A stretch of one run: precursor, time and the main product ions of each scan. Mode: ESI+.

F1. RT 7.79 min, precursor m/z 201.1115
<peaks>
101.101	4
111.079	29
129.029	93
147.017	6
155.088	8
169.023	4
183.087	100
</peaks>

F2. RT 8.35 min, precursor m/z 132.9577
<peaks>
86.100	25
87.099	32
88.047	9
89.011	100
90.032	8
91.087	4
97.070	5
101.019	61
105.095	16
115.027	9
</peaks>

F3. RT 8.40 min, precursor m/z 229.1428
<peaks>
83.103	5
111.088	8
129.103	40
141.140	5
147.060	47
185.057	5
193.113	14
199.069	9
211.177	100
</peaks>

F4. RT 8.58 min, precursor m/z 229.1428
<peaks>
111.096	7
129.102	35
141.161	5
145.063	4
147.078	43
183.035	5
185.081	7
193.116	12
197.058	5
199.046	8
211.146	100
</peaks>

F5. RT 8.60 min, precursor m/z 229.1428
<peaks>
116.109	4
129.101	35
147.081	40
185.102	7
193.157	11
197.042	6
199.074	11
211.166	100
</peaks>

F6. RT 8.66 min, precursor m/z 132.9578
<peaks>
86.105	30
87.086	35
88.062	9
88.997	100
90.117	6
101.029	72
105.079	16
115.120	7
</peaks>

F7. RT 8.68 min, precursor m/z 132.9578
<peaks>
87.093	33
88.049	8
89.004	100
90.049	6
101.030	73
</peaks>

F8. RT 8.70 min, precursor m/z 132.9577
<peaks>
87.092	30
88.062	9
88.987	100
90.088	7
97.113	5
101.017	75
105.105	19
115.047	6
</peaks>

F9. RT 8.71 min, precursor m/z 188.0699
<peaks>
144.350	43
146.128	100
146.752	64
170.065	13
</peaks>

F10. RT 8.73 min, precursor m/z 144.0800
<peaks>
84.090	21
85.104	9
88.113	8
99.009	21
100.119	5
101.123	6
102.044	10
111.133	6
112.067	100
116.070	17
117.119	37
118.161	4
126.154	32
127.045	67
</peaks>

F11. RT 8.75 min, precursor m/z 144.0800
<peaks>
97.031	5
101.075	14
111.061	5
115.152	7
116.156	16
117.101	31
126.102	33
127.134	100
127.892	9
</peaks>

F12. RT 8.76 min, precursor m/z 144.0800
<peaks>
98.131	36
100.983	4
112.146	49
113.127	6
117.069	50
127.028	100
</peaks>

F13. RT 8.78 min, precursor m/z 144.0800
<peaks>
84.037	26
98.128	46
101.113	10
112.115	51
117.160	45
118.059	12
126.143	36
127.032	100
129.109	7
</peaks>

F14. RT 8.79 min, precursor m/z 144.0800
<peaks>
88.096	6
98.113	7
99.128	17
101.013	9
117.153	43
127.164	100
</peaks>

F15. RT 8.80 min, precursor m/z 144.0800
<peaks>
84.114	10
99.122	32
113.006	5
117.144	25
126.162	8
127.077	100
</peaks>

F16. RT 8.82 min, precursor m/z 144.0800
<peaks>
84.117	17
99.136	27
112.067	31
116.126	10
117.150	39
126.013	6
127.110	100
</peaks>

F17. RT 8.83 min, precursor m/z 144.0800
<peaks>
99.067	13
112.053	51
126.122	24
127.054	100
</peaks>

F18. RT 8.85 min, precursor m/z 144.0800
<peaks>
84.057	11
88.072	6
98.102	21
99.115	36
112.072	29
117.047	31
126.138	8
127.035	100
</peaks>

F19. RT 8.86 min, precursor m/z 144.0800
<peaks>
85.043	5
112.148	14
116.128	6
117.076	16
127.061	100
</peaks>

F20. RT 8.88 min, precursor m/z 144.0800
<peaks>
85.118	5
107.069	6
111.116	6
117.148	16
126.083	17
127.169	100
</peaks>

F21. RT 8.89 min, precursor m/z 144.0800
<peaks>
99.087	34
101.083	4
117.952	5
126.144	17
127.090	100
</peaks>

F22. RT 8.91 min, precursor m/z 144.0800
<peaks>
99.101	29
112.142	20
127.060	100
</peaks>

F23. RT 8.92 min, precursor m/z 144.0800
<peaks>
85.087	5
98.090	22
99.128	29
102.139	6
112.128	30
117.150	15
126.096	6
127.075	100
127.976	6
</peaks>

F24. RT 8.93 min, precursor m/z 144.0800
<peaks>
85.094	4
99.129	36
112.045	33
116.105	10
117.078	13
127.060	100
</peaks>

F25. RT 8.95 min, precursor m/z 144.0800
<peaks>
98.117	28
99.086	41
101.081	4
102.094	8
109.117	6
127.064	100
</peaks>

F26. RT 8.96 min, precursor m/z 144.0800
<peaks>
84.067	9
85.097	8
98.124	17
99.120	40
109.078	4
111.140	4
112.109	35
116.142	13
126.095	16
127.035	100
</peaks>

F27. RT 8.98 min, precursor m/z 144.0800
<peaks>
98.106	15
112.125	27
117.131	5
126.106	9
127.079	100
</peaks>

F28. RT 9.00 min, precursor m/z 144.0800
<peaks>
84.069	7
84.969	4
98.133	18
99.035	29
112.073	36
126.075	12
127.056	100
</peaks>

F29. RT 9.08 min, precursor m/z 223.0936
<peaks>
149.155	14
151.052	6
162.940	13
165.111	26
166.087	4
167.116	9
177.066	21
178.086	19
179.068	20
180.173	4
181.096	5
187.156	5
190.082	5
190.991	84
192.960	5
195.128	14
204.035	11
205.032	100
207.035	7
208.927	9
</peaks>

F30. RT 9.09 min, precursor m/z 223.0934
<peaks>
149.145	13
151.159	7
163.102	14
165.154	22
167.157	5
177.173	14
178.166	16
179.183	13
181.181	6
190.982	88
193.147	10
194.076	4
195.068	16
204.190	13
205.057	100
207.171	4
209.052	13
</peaks>

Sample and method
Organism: Homo sapiens
Instrument: LTQ Orbitrap Velos (Thermo Scientific)
Material: maternal plasma
Project: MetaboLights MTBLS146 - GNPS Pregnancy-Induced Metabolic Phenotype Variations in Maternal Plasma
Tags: Homo sapiens
Accession: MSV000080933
